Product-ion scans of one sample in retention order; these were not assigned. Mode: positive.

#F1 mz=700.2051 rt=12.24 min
683.1951 60
682.2330 96
681.2950 100
671.2211 34
664.2860 39
663.4291 50
656.0781 25
655.2531 24
654.1750 30
653.1671 24
636.3201 47
634.2050 42
626.1710 26
613.2220 37
609.9601 23
586.3651 23
585.3190 22
570.3690 28

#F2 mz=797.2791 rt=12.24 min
780.2531 22
779.3290 74
778.2401 100
769.4161 16
768.2341 21
762.1461 35
761.2181 17
759.3050 18
754.2850 29
752.2261 15
738.2350 14
684.2211 26
683.2731 93
682.2750 81
669.0051 19
654.2551 37
651.4451 30
579.2491 17

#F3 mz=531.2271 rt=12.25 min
514.2350 2
513.2320 3
512.2090 3
504.0991 3
503.2361 52
502.1100 1
433.3430 2
420.6841 2
419.0611 13
418.0771 100
390.1450 2
284.1701 9
267.9790 1
256.1121 10
181.0851 2
171.0820 3

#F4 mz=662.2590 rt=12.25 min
653.3160 22
645.1980 61
644.1760 100
643.2040 34
635.2460 12
634.3141 14
633.2101 19
627.2050 57
618.9811 12
618.1581 21
616.1700 16
597.0850 14
596.1481 15
548.0680 13
544.8821 18
533.2220 16
457.1830 14
453.1960 13

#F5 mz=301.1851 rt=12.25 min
285.2040 2
284.1871 100
283.2901 5
256.2001 16
188.1630 2
187.0780 1
171.0781 20
131.0401 4

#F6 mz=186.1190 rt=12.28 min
169.0880 4
168.0731 38
158.1031 15
145.0810 5
144.0951 100

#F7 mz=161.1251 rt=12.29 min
144.1161 100

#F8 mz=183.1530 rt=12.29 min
166.1731 1
165.0121 1
164.0611 1
156.1000 7
155.1441 100
138.1661 85
127.1451 13
86.0991 3

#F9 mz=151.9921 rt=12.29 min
140.0080 1
134.9241 70
133.9551 34
124.0951 2
119.1061 9
117.0050 1
106.0231 100
105.0170 2
90.9950 2
88.0151 18
55.9030 13

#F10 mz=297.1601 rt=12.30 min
281.0930 17
280.1620 19
279.0240 39
270.1441 12
269.0950 53
254.1070 19
252.1121 27
230.8870 10
230.1120 46
229.0650 73
213.0080 16
212.0780 100
200.1330 38
198.1071 40
186.0871 13
185.1281 14
184.1591 35
179.2290 13

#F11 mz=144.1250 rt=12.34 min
140.0860 13
139.1070 36
128.1361 6
127.0851 13
118.0841 11
117.0981 100
115.0131 2
98.0720 1

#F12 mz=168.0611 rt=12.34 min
150.9260 7
150.0901 15
149.0831 46
145.0980 6
142.0951 6
141.0850 100
139.1030 25
125.9520 6
125.0810 25
123.0380 5
122.0570 9
121.1270 25
111.9700 4
109.0911 9
83.0270 14
72.0501 4
67.9651 9
66.9650 4

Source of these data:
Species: Trichophyton erinacei
Acquired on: Orbitrap Fusion
Run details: strain: IMI 101051; material: culture broth extract; extract: HP-20 resin, acetone eluate; medium: Sabouraud dextrose broth
Title: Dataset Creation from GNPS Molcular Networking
